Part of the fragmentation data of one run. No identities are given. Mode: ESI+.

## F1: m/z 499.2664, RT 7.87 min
1) 183.098 : 8%
2) 209.115 : 8%
3) 243.235 : 10%
4) 255.235 : 9%
5) 381.276 : 8%
6) 446.340 : 6%
7) 463.363 : 6%
8) 496.469 : 6%
9) 497.364 : 56%
10) 499.270 : 100%

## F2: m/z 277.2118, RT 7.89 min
1) 123.082 : 9%
2) 203.109 : 8%
3) 218.087 : 7%
4) 234.157 : 9%
5) 277.213 : 100%

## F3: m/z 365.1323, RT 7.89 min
1) 107.048 : 7%
2) 109.099 : 12%
3) 110.106 : 7%
4) 151.088 : 6%
5) 152.152 : 5%
6) 205.194 : 5%
7) 305.252 : 6%
8) 363.213 : 8%
9) 363.277 : 6%
10) 365.131 : 100%

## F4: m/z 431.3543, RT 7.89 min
1) 111.087 : 8%
2) 125.061 : 6%
3) 206.135 : 6%
4) 261.156 : 7%
5) 394.385 : 6%
6) 413.347 : 100%
7) 414.353 : 19%
8) 415.348 : 7%
9) 429.269 : 73%
10) 431.350 : 18%

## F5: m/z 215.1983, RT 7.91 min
1) 95.084 : 9%
2) 99.085 : 3%
3) 126.100 : 5%
4) 146.121 : 7%
5) 173.152 : 9%
6) 181.155 : 8%
7) 215.201 : 100%

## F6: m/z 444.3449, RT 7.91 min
1) 111.077 : 12%
2) 161.100 : 13%
3) 161.129 : 13%
4) 175.124 : 14%
5) 189.167 : 9%
6) 320.079 : 12%
7) 427.357 : 13%
8) 441.254 : 27%
9) 442.258 : 100%
10) 444.342 : 54%

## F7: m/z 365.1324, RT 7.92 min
1) 149.027 : 18%
2) 163.114 : 25%
3) 232.053 : 22%
4) 243.101 : 10%
5) 247.134 : 26%
6) 295.174 : 16%
7) 301.243 : 22%
8) 302.201 : 32%
9) 363.218 : 28%
10) 363.281 : 100%

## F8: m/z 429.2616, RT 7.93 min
1) 95.074 : 25%
2) 101.076 : 21%
3) 111.120 : 21%
4) 141.091 : 22%
5) 173.158 : 25%
6) 255.203 : 20%
7) 413.368 : 100%
8) 427.204 : 34%
9) 427.293 : 27%
10) 427.345 : 27%

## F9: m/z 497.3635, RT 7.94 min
1) 243.232 : 49%
2) 256.259 : 24%
3) 329.147 : 21%
4) 381.272 : 100%
5) 382.266 : 21%
6) 413.305 : 25%
7) 419.377 : 49%
8) 439.307 : 43%
9) 480.446 : 22%
10) 495.349 : 60%

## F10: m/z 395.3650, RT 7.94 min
1) 97.096 : 36%
2) 109.107 : 49%
3) 142.134 : 44%
4) 147.120 : 37%
5) 261.262 : 41%
6) 376.308 : 37%
7) 377.165 : 48%
8) 393.174 : 38%
9) 393.221 : 37%
10) 393.299 : 100%

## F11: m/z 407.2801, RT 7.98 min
1) 105.030 : 10%
2) 149.019 : 11%
3) 149.058 : 62%
4) 151.111 : 11%
5) 163.145 : 7%
6) 241.211 : 100%
7) 242.216 : 11%
8) 267.138 : 7%
9) 387.175 : 7%
10) 405.292 : 20%

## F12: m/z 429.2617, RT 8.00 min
1) 123.116 : 7%
2) 182.086 : 5%
3) 275.278 : 6%
4) 383.299 : 6%
5) 393.355 : 5%
6) 409.337 : 6%
7) 413.339 : 10%
8) 427.192 : 5%
9) 427.311 : 18%
10) 429.265 : 100%

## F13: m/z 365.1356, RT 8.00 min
1) 85.103 : 6%
2) 151.113 : 7%
3) 159.117 : 5%
4) 201.163 : 8%
5) 227.164 : 5%
6) 243.100 : 9%
7) 293.142 : 6%
8) 305.259 : 7%
9) 363.284 : 38%
10) 365.140 : 100%

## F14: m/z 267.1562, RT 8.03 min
1) 81.071 : 11%
2) 95.086 : 10%
3) 99.041 : 15%
4) 143.092 : 8%
5) 151.108 : 14%
6) 152.084 : 12%
7) 209.116 : 11%
8) 223.206 : 8%
9) 249.149 : 16%
10) 267.159 : 100%

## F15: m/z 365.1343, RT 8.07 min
1) 85.106 : 37%
2) 124.086 : 28%
3) 159.118 : 19%
4) 177.090 : 35%
5) 199.170 : 24%
6) 207.148 : 17%
7) 331.197 : 19%
8) 350.301 : 22%
9) 363.186 : 61%
10) 363.291 : 100%

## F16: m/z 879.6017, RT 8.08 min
1) 245.224 : 12%
2) 250.249 : 8%
3) 262.249 : 15%
4) 272.250 : 7%
5) 534.493 : 19%
6) 858.601 : 7%
7) 860.588 : 8%
8) 877.522 : 13%
9) 877.581 : 14%
10) 879.607 : 100%

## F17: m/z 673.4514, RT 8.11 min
1) 132.097 : 21%
2) 419.317 : 18%
3) 529.359 : 19%
4) 555.422 : 27%
5) 559.395 : 28%
6) 616.437 : 23%
7) 671.451 : 35%
8) 671.498 : 27%
9) 671.590 : 21%
10) 673.449 : 100%

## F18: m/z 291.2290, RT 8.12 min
1) 86.061 : 100%
2) 109.094 : 51%
3) 249.115 : 47%

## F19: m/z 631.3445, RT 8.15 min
1) 151.108 : 2%
2) 177.110 : 2%
3) 265.098 : 2%
4) 282.243 : 2%
5) 511.401 : 5%
6) 512.398 : 3%
7) 551.406 : 3%
8) 551.449 : 2%
9) 629.399 : 4%
10) 631.345 : 100%

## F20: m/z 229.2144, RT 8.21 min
1) 83.051 : 8%
2) 95.086 : 7%
3) 97.060 : 10%
4) 109.105 : 8%
5) 125.096 : 9%
6) 175.152 : 11%
7) 185.069 : 9%
8) 191.176 : 7%
9) 227.204 : 7%
10) 229.214 : 100%

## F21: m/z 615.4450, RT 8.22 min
1) 113.061 : 16%
2) 135.116 : 17%
3) 184.101 : 17%
4) 199.094 : 17%
5) 250.158 : 17%
6) 356.074 : 18%
7) 372.109 : 19%
8) 613.427 : 23%
9) 613.480 : 19%
10) 615.439 : 100%

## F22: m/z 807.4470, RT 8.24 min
1) 311.260 : 3%
2) 457.266 : 3%
3) 497.364 : 3%
4) 687.493 : 7%
5) 688.503 : 3%
6) 689.507 : 4%
7) 707.520 : 5%
8) 804.573 : 4%
9) 805.544 : 6%
10) 807.450 : 100%

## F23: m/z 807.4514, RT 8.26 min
1) 99.083 : 3%
2) 285.187 : 3%
3) 443.268 : 5%
4) 449.314 : 3%
5) 687.511 : 13%
6) 689.499 : 3%
7) 804.529 : 5%
8) 805.520 : 7%
9) 805.587 : 4%
10) 807.453 : 100%

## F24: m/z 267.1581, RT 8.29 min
1) 98.069 : 100%
2) 113.085 : 36%
3) 125.093 : 79%
4) 139.979 : 82%
5) 179.139 : 93%
6) 190.134 : 79%
7) 231.117 : 70%
8) 249.149 : 85%
9) 249.759 : 36%
10) 251.130 : 87%

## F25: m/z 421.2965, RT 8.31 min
1) 149.059 : 94%
2) 155.083 : 17%
3) 172.120 : 15%
4) 217.001 : 20%
5) 219.177 : 21%
6) 237.218 : 15%
7) 243.214 : 14%
8) 255.229 : 100%
9) 404.233 : 17%
10) 419.310 : 21%

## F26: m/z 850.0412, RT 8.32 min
1) 247.173 : 19%
2) 460.235 : 17%
3) 543.987 : 17%
4) 675.974 : 42%
5) 677.007 : 17%
6) 731.519 : 19%
7) 807.999 : 100%
8) 809.005 : 44%
9) 847.602 : 18%
10) 850.047 : 70%

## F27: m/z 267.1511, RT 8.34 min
1) 97.061 : 45%
2) 97.096 : 97%
3) 123.040 : 85%
4) 167.132 : 77%
5) 174.978 : 89%
6) 205.195 : 89%
7) 223.214 : 61%
8) 237.219 : 100%
9) 265.130 : 34%

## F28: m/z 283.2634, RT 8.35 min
1) 111.110 : 12%
2) 121.097 : 13%
3) 123.112 : 15%
4) 135.114 : 10%
5) 149.126 : 10%
6) 163.138 : 25%
7) 219.202 : 56%
8) 220.206 : 10%
9) 237.215 : 100%
10) 238.218 : 16%

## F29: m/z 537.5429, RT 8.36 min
1) 132.109 : 4%
2) 211.138 : 5%
3) 281.292 : 13%
4) 282.276 : 100%
5) 283.281 : 15%
6) 287.250 : 4%
7) 299.306 : 22%
8) 300.300 : 4%
9) 310.302 : 5%
10) 535.377 : 7%

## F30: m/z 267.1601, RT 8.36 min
1) 149.094 : 44%
2) 163.117 : 37%
3) 169.094 : 34%
4) 171.115 : 100%
5) 179.101 : 25%
6) 209.110 : 44%
7) 211.123 : 48%
8) 217.190 : 37%
9) 225.140 : 37%
10) 265.142 : 42%

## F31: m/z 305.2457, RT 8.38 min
1) 179.178 : 42%
2) 185.122 : 26%
3) 188.988 : 20%
4) 191.057 : 28%
5) 192.091 : 64%
6) 221.125 : 52%
7) 231.161 : 100%
8) 241.153 : 71%
9) 251.165 : 58%

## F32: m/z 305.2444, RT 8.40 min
1) 101.023 : 4%
2) 187.125 : 3%
3) 193.117 : 4%
4) 207.140 : 5%
5) 243.106 : 2%
6) 247.114 : 4%
7) 263.080 : 4%
8) 265.140 : 3%
9) 268.157 : 3%
10) 305.243 : 100%

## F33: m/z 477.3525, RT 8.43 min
1) 107.082 : 73%
2) 176.114 : 92%
3) 177.164 : 66%
4) 179.068 : 71%
5) 189.065 : 67%
6) 203.166 : 68%
7) 205.110 : 84%
8) 459.370 : 92%
9) 475.286 : 99%
10) 475.328 : 100%

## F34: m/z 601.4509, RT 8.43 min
1) 155.095 : 15%
2) 238.240 : 13%
3) 245.159 : 16%
4) 245.193 : 13%
5) 273.191 : 100%
6) 311.254 : 49%
7) 312.258 : 14%
8) 347.233 : 19%
9) 583.442 : 62%
10) 584.436 : 28%

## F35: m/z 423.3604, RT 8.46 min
1) 109.101 : 19%
2) 143.089 : 15%
3) 159.113 : 15%
4) 245.194 : 16%
5) 259.205 : 22%
6) 259.243 : 21%
7) 260.212 : 13%
8) 265.249 : 14%
9) 421.244 : 13%
10) 423.366 : 100%

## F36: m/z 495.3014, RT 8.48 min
1) 93.067 : 4%
2) 113.099 : 4%
3) 165.099 : 5%
4) 243.185 : 4%
5) 249.144 : 5%
6) 435.366 : 5%
7) 493.387 : 7%
8) 493.415 : 5%
9) 493.459 : 5%
10) 495.306 : 100%

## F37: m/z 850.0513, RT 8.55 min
1) 251.167 : 9%
2) 299.919 : 10%
3) 416.934 : 9%
4) 472.965 : 10%
5) 523.959 : 10%
6) 655.975 : 13%
7) 675.982 : 53%
8) 808.003 : 100%
9) 809.003 : 19%
10) 847.587 : 17%

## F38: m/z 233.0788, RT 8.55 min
1) 172.087 : 22%
2) 203.077 : 27%
3) 203.148 : 6%
4) 233.081 : 100%

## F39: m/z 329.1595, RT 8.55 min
1) 137.055 : 10%
2) 162.912 : 14%
3) 183.068 : 10%
4) 207.121 : 15%
5) 230.136 : 16%
6) 254.214 : 13%
7) 255.121 : 19%
8) 327.138 : 18%
9) 327.243 : 12%
10) 329.156 : 100%

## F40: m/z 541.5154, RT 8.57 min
1) 151.098 : 26%
2) 243.230 : 54%
3) 271.264 : 100%
4) 272.267 : 61%
5) 282.295 : 36%
6) 381.186 : 33%
7) 538.564 : 38%
8) 539.238 : 28%
9) 539.387 : 32%
10) 539.597 : 25%

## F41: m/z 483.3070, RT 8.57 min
1) 109.072 : 5%
2) 189.107 : 4%
3) 203.123 : 4%
4) 237.183 : 4%
5) 311.195 : 4%
6) 315.242 : 6%
7) 402.346 : 6%
8) 427.292 : 4%
9) 481.233 : 7%
10) 483.304 : 100%

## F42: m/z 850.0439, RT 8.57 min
1) 221.080 : 9%
2) 469.974 : 10%
3) 533.367 : 24%
4) 543.959 : 11%
5) 563.968 : 12%
6) 655.977 : 14%
7) 675.983 : 10%
8) 808.003 : 100%
9) 808.991 : 14%
10) 850.041 : 47%

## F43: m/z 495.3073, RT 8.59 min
1) 85.067 : 17%
2) 117.057 : 17%
3) 123.116 : 16%
4) 135.120 : 23%
5) 177.092 : 19%
6) 237.220 : 21%
7) 241.185 : 22%
8) 281.100 : 17%
9) 493.388 : 19%
10) 495.314 : 100%

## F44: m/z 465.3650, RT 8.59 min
1) 193.156 : 20%
2) 209.154 : 23%
3) 219.139 : 28%
4) 223.066 : 23%
5) 239.119 : 28%
6) 295.154 : 23%
7) 361.321 : 29%
8) 391.154 : 23%
9) 463.341 : 64%
10) 465.365 : 100%

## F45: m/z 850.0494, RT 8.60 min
1) 175.145 : 8%
2) 193.089 : 7%
3) 247.131 : 9%
4) 543.973 : 9%
5) 675.971 : 11%
6) 711.493 : 7%
7) 807.999 : 100%
8) 809.010 : 25%
9) 835.545 : 7%
10) 850.050 : 37%

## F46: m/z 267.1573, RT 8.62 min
1) 109.067 : 25%
2) 111.075 : 10%
3) 148.120 : 10%
4) 163.112 : 8%
5) 211.132 : 14%
6) 237.116 : 13%
7) 243.073 : 10%
8) 249.152 : 14%
9) 265.185 : 12%
10) 267.156 : 100%

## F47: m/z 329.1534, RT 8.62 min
1) 151.105 : 8%
2) 174.989 : 5%
3) 179.062 : 10%
4) 285.273 : 6%
5) 286.278 : 7%
6) 293.174 : 10%
7) 309.260 : 11%
8) 327.248 : 5%
9) 327.294 : 5%
10) 329.155 : 100%

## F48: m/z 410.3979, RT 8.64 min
1) 108.091 : 15%
2) 127.072 : 23%
3) 179.175 : 21%
4) 203.173 : 21%
5) 222.212 : 19%
6) 337.163 : 14%
7) 392.391 : 16%
8) 393.360 : 16%
9) 408.308 : 59%
10) 410.403 : 100%

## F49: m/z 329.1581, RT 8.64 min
1) 93.069 : 22%
2) 107.085 : 21%
3) 123.041 : 17%
4) 124.084 : 24%
5) 181.079 : 28%
6) 197.081 : 23%
7) 294.188 : 28%
8) 295.176 : 18%
9) 327.174 : 43%
10) 329.156 : 100%

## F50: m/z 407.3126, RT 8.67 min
1) 109.057 : 31%
2) 127.077 : 18%
3) 167.065 : 18%
4) 177.090 : 21%
5) 287.158 : 20%
6) 349.165 : 29%
7) 405.220 : 27%
8) 405.325 : 26%
9) 405.355 : 27%
10) 407.312 : 100%

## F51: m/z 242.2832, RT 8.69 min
1) 145.096 : 3%
2) 225.074 : 6%
3) 225.141 : 9%
4) 242.281 : 100%

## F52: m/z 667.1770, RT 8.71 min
1) 239.092 : 17%
2) 283.258 : 26%
3) 309.276 : 17%
4) 359.025 : 26%
5) 360.028 : 20%
6) 429.082 : 46%
7) 430.091 : 24%
8) 431.103 : 16%
9) 445.129 : 17%
10) 665.531 : 100%

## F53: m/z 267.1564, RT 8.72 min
1) 97.102 : 6%
2) 98.979 : 5%
3) 139.144 : 8%
4) 147.116 : 3%
5) 164.112 : 5%
6) 181.076 : 5%
7) 185.131 : 4%
8) 209.112 : 6%
9) 267.155 : 100%

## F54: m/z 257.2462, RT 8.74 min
1) 101.056 : 11%
2) 111.076 : 13%
3) 118.077 : 19%
4) 147.115 : 14%
5) 154.128 : 10%
6) 165.120 : 14%
7) 239.171 : 13%
8) 251.949 : 10%
9) 257.243 : 100%

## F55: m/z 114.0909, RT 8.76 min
1) 113.058 : 15%
2) 113.163 : 4%
3) 114.092 : 100%

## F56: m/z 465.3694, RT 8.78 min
1) 107.083 : 15%
2) 115.075 : 13%
3) 179.183 : 13%
4) 193.118 : 22%
5) 223.204 : 14%
6) 235.092 : 16%
7) 243.241 : 15%
8) 264.275 : 19%
9) 299.060 : 13%
10) 465.375 : 100%

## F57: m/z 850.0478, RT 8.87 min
1) 227.931 : 4%
2) 543.962 : 5%
3) 563.981 : 3%
4) 675.981 : 11%
5) 808.001 : 100%
6) 809.003 : 17%
7) 850.046 : 39%

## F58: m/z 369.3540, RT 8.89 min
1) 137.095 : 16%
2) 149.129 : 22%
3) 161.130 : 24%
4) 176.153 : 17%
5) 234.228 : 17%
6) 264.278 : 17%
7) 272.256 : 19%
8) 285.004 : 22%
9) 367.332 : 36%
10) 369.355 : 100%

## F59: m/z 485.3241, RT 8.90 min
1) 124.081 : 16%
2) 163.146 : 16%
3) 166.128 : 16%
4) 235.171 : 17%
5) 239.128 : 17%
6) 239.236 : 26%
7) 255.237 : 19%
8) 284.230 : 21%
9) 483.397 : 23%
10) 485.319 : 100%

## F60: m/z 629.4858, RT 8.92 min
1) 241.207 : 46%
2) 273.188 : 78%
3) 281.252 : 35%
4) 297.288 : 43%
5) 301.222 : 100%
6) 311.257 : 56%
7) 340.292 : 52%
8) 371.110 : 35%
9) 611.464 : 94%
10) 627.478 : 35%

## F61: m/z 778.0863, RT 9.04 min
1) 87.041 : 17%
2) 227.200 : 29%
3) 229.191 : 12%
4) 234.177 : 11%
5) 315.943 : 16%
6) 561.969 : 13%
7) 581.962 : 11%
8) 693.987 : 100%
9) 736.034 : 30%
10) 778.081 : 38%

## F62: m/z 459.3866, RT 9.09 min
1) 127.111 : 8%
2) 183.099 : 7%
3) 218.119 : 7%
4) 241.181 : 7%
5) 385.343 : 10%
6) 395.335 : 16%
7) 413.341 : 100%
8) 414.345 : 38%
9) 443.275 : 8%
10) 459.383 : 72%

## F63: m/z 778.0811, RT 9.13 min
1) 115.118 : 31%
2) 261.166 : 20%
3) 341.019 : 18%
4) 356.061 : 17%
5) 561.964 : 20%
6) 693.978 : 100%
7) 694.031 : 41%
8) 694.976 : 19%
9) 736.038 : 33%
10) 778.090 : 39%

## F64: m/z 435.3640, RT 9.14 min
1) 81.070 : 10%
2) 98.983 : 100%
3) 101.062 : 9%
4) 127.154 : 9%
5) 151.074 : 8%
6) 169.078 : 6%
7) 179.126 : 7%
8) 198.160 : 8%
9) 267.164 : 5%
10) 433.384 : 6%

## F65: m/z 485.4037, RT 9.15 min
1) 93.067 : 6%
2) 95.087 : 6%
3) 97.063 : 5%
4) 99.079 : 7%
5) 109.104 : 5%
6) 125.101 : 5%
7) 189.167 : 11%
8) 271.173 : 100%
9) 272.175 : 18%
10) 485.399 : 67%

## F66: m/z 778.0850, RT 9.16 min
1) 153.097 : 10%
2) 175.132 : 16%
3) 203.130 : 12%
4) 215.975 : 13%
5) 245.941 : 11%
6) 269.242 : 12%
7) 297.933 : 11%
8) 449.948 : 11%
9) 693.993 : 100%
10) 736.056 : 18%

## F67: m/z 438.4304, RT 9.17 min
1) 97.099 : 20%
2) 121.106 : 37%
3) 139.110 : 19%
4) 164.145 : 21%
5) 189.154 : 24%
6) 201.163 : 19%
7) 219.208 : 20%
8) 393.344 : 45%
9) 420.432 : 20%
10) 438.430 : 100%

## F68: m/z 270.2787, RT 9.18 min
1) 107.079 : 20%
2) 123.087 : 20%
3) 125.088 : 22%
4) 135.118 : 14%
5) 158.152 : 19%
6) 159.116 : 20%
7) 175.108 : 14%
8) 185.058 : 13%
9) 229.219 : 16%
10) 270.275 : 100%

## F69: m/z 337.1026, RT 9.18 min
1) 109.104 : 19%
2) 161.093 : 28%
3) 163.148 : 25%
4) 165.089 : 22%
5) 224.008 : 19%
6) 254.251 : 17%
7) 283.177 : 22%
8) 319.194 : 16%
9) 321.318 : 22%
10) 337.101 : 100%

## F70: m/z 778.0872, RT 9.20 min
1) 195.006 : 13%
2) 203.142 : 13%
3) 241.211 : 29%
4) 288.011 : 17%
5) 310.320 : 15%
6) 449.956 : 23%
7) 561.979 : 20%
8) 693.991 : 100%
9) 694.960 : 16%
10) 736.028 : 17%

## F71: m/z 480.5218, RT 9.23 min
1) 101.059 : 20%
2) 119.083 : 17%
3) 127.115 : 17%
4) 171.102 : 22%
5) 226.214 : 100%
6) 227.227 : 18%
7) 240.234 : 69%
8) 241.232 : 32%
9) 258.234 : 21%
10) 463.417 : 23%

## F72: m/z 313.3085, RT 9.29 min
1) 125.130 : 14%
2) 135.117 : 13%
3) 143.104 : 15%
4) 177.052 : 13%
5) 177.097 : 14%
6) 270.290 : 18%
7) 271.055 : 13%
8) 285.081 : 18%
9) 285.279 : 61%
10) 313.313 : 100%

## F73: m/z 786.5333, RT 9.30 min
1) 124.086 : 100%
2) 125.076 : 13%
3) 383.135 : 13%
4) 439.206 : 14%
5) 495.268 : 12%
6) 551.320 : 15%
7) 607.388 : 17%
8) 663.452 : 43%
9) 664.445 : 25%
10) 786.535 : 9%

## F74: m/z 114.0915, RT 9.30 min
1) 114.058 : 6%
2) 114.091 : 100%

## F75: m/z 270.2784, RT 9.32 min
1) 97.069 : 59%
2) 109.103 : 66%
3) 149.136 : 64%
4) 155.067 : 67%
5) 177.156 : 100%
6) 189.163 : 33%
7) 199.097 : 71%
8) 252.873 : 31%
9) 253.148 : 57%
10) 253.316 : 24%

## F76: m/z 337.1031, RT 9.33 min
1) 123.121 : 67%
2) 124.086 : 89%
3) 195.082 : 70%
4) 197.161 : 95%
5) 233.234 : 78%
6) 238.185 : 66%
7) 293.293 : 84%
8) 319.226 : 100%
9) 321.316 : 66%
10) 335.339 : 67%

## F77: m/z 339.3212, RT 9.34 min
1) 107.083 : 29%
2) 111.113 : 36%
3) 177.168 : 30%
4) 269.264 : 38%
5) 275.280 : 54%
6) 293.189 : 32%
7) 293.274 : 53%
8) 299.053 : 30%
9) 337.216 : 33%
10) 339.322 : 100%

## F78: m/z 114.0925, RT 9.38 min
1) 113.067 : 9%
2) 114.030 : 11%
3) 114.091 : 100%
4) 114.198 : 3%

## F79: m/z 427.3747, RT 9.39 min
1) 81.072 : 19%
2) 125.096 : 25%
3) 127.075 : 22%
4) 171.107 : 18%
5) 171.134 : 27%
6) 173.099 : 23%
7) 239.239 : 100%
8) 281.228 : 23%
9) 397.369 : 35%
10) 409.398 : 33%

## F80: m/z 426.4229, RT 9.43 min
1) 96.108 : 51%
2) 143.111 : 61%
3) 159.133 : 54%
4) 165.159 : 58%
5) 211.174 : 76%
6) 215.179 : 59%
7) 229.156 : 67%
8) 290.162 : 58%
9) 408.409 : 61%
10) 409.409 : 100%

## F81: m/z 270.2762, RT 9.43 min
1) 151.110 : 100%
2) 169.087 : 95%
3) 197.133 : 26%
4) 229.206 : 77%
5) 251.156 : 77%

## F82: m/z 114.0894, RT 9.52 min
1) 113.049 : 19%
2) 113.072 : 15%
3) 114.091 : 100%

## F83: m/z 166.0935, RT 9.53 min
1) 85.063 : 67%
2) 124.090 : 100%
3) 137.106 : 37%

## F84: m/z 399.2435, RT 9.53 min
1) 91.057 : 39%
2) 250.119 : 29%
3) 299.157 : 48%
4) 310.137 : 33%
5) 338.377 : 29%
6) 352.385 : 34%
7) 380.281 : 39%
8) 382.401 : 39%
9) 397.347 : 46%
10) 399.247 : 100%

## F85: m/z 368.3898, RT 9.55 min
1) 89.054 : 11%
2) 101.074 : 7%
3) 102.094 : 9%
4) 139.085 : 8%
5) 188.114 : 10%
6) 229.198 : 8%
7) 267.105 : 8%
8) 299.270 : 8%
9) 366.138 : 7%
10) 368.392 : 100%

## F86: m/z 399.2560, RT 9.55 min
1) 173.133 : 22%
2) 185.134 : 19%
3) 199.073 : 58%
4) 211.144 : 22%
5) 299.159 : 35%
6) 310.344 : 23%
7) 324.186 : 23%
8) 382.403 : 44%
9) 397.341 : 34%
10) 399.253 : 100%

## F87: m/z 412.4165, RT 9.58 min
1) 101.068 : 12%
2) 124.995 : 9%
3) 149.132 : 9%
4) 182.162 : 14%
5) 335.259 : 9%
6) 350.386 : 13%
7) 392.246 : 10%
8) 395.414 : 9%
9) 410.162 : 12%
10) 412.419 : 100%

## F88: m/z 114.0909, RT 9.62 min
1) 114.032 : 16%
2) 114.091 : 100%

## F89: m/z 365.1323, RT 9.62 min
1) 95.081 : 14%
2) 113.060 : 19%
3) 149.018 : 14%
4) 193.081 : 16%
5) 249.144 : 19%
6) 261.152 : 14%
7) 297.301 : 15%
8) 307.166 : 20%
9) 363.168 : 14%
10) 365.130 : 100%

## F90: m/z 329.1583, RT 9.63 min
1) 85.059 : 94%
2) 112.121 : 74%
3) 115.072 : 86%
4) 149.069 : 77%
5) 152.153 : 100%
6) 167.105 : 67%
7) 207.142 : 69%
8) 247.204 : 71%
9) 311.194 : 83%
10) 327.294 : 66%

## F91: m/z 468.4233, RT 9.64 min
1) 85.063 : 75%
2) 95.090 : 59%
3) 121.103 : 58%
4) 126.091 : 100%
5) 128.108 : 56%
6) 163.150 : 65%
7) 165.150 : 56%
8) 284.265 : 87%
9) 329.259 : 53%
10) 421.363 : 91%

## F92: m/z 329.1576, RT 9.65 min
1) 149.050 : 31%
2) 153.124 : 24%
3) 163.140 : 26%
4) 186.139 : 21%
5) 246.232 : 27%
6) 251.225 : 20%
7) 295.164 : 20%
8) 310.265 : 21%
9) 327.242 : 29%
10) 329.154 : 100%

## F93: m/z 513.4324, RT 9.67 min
1) 85.068 : 23%
2) 109.104 : 22%
3) 179.114 : 22%
4) 183.144 : 23%
5) 189.158 : 44%
6) 253.163 : 35%
7) 271.171 : 84%
8) 286.286 : 21%
9) 496.468 : 27%
10) 513.435 : 100%

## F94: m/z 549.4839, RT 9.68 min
1) 97.069 : 67%
2) 143.070 : 75%
3) 224.217 : 71%
4) 239.227 : 100%
5) 243.221 : 88%
6) 251.208 : 69%
7) 255.180 : 85%
8) 257.157 : 77%
9) 275.148 : 95%
10) 321.210 : 73%

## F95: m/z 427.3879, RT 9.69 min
1) 109.099 : 14%
2) 123.075 : 16%
3) 165.086 : 13%
4) 175.144 : 15%
5) 229.189 : 17%
6) 283.227 : 12%
7) 409.370 : 47%
8) 410.387 : 21%
9) 425.447 : 25%
10) 427.386 : 100%

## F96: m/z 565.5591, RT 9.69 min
1) 95.086 : 17%
2) 281.303 : 23%
3) 282.274 : 100%
4) 283.283 : 30%
5) 299.298 : 19%
6) 300.300 : 14%
7) 309.326 : 15%
8) 310.310 : 87%
9) 327.334 : 36%
10) 565.559 : 91%

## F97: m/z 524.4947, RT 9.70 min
1) 97.102 : 42%
2) 127.111 : 40%
3) 217.180 : 35%
4) 250.256 : 100%
5) 251.257 : 31%
6) 264.260 : 36%
7) 265.268 : 45%
8) 506.489 : 86%
9) 507.451 : 43%
10) 507.492 : 36%

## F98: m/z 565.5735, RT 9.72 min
1) 183.096 : 11%
2) 281.289 : 27%
3) 282.276 : 98%
4) 283.279 : 37%
5) 299.297 : 20%
6) 300.311 : 22%
7) 309.324 : 26%
8) 310.304 : 100%
9) 311.324 : 17%
10) 327.338 : 14%

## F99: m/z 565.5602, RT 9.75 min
1) 281.294 : 16%
2) 282.279 : 59%
3) 283.287 : 19%
4) 299.304 : 22%
5) 308.295 : 7%
6) 309.326 : 23%
7) 310.308 : 56%
8) 311.312 : 27%
9) 327.334 : 24%
10) 565.567 : 100%

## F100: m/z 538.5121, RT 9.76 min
1) 203.131 : 12%
2) 268.262 : 13%
3) 282.282 : 100%
4) 283.284 : 17%
5) 296.292 : 12%
6) 299.307 : 12%
7) 300.291 : 44%
8) 301.287 : 19%
9) 310.323 : 21%
10) 536.581 : 43%

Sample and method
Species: Homo sapiens
Instrument: maXis
Preparation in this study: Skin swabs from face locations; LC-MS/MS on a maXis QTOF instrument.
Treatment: Colgate facial cleanser
Time: day 1, 8 hours after first use
Material: facial skin swab
Data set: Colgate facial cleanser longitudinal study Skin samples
